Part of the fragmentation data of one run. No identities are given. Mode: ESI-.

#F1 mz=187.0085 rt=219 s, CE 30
45.001 100
59.016 86
99.009 37

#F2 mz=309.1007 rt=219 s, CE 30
80.967 100
59.013 9

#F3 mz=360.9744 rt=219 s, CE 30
217.000 100
59.014 36
173.020 32
203.024 23
61.991 6
159.030 5

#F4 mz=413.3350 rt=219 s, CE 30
131.082 100
383.219 41
413.333 13
59.014 3

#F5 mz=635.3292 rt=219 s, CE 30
591.306 100
485.259 60

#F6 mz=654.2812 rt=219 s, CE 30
594.271 100
538.233 13
261.984 6
61.990 6

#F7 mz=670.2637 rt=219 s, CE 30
670.272 100
610.205 40
640.396 10

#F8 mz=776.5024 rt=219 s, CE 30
776.509 100
241.014 1

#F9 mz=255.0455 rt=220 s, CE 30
192.940 100
86.027 33

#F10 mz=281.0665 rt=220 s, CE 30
127.031 100

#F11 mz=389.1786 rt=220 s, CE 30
59.014 100
203.033 93

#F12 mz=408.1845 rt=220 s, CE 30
223.116 100

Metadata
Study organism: Galaxea fascicularis, Clavularia inflata
MS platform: ABI Sciex 6600 TripleTOF
Preparation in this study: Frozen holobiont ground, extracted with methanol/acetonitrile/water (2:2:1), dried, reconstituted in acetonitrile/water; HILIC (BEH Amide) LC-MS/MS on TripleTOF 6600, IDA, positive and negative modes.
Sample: method: HILIC, negative mode; time: 72 h; treatment: control (27 °C); material: whole coral holobiont; chromatography: HILIC; ACQUITY UPLC BEH Amide (100 x 2.1mm,1.7um)
Dataset: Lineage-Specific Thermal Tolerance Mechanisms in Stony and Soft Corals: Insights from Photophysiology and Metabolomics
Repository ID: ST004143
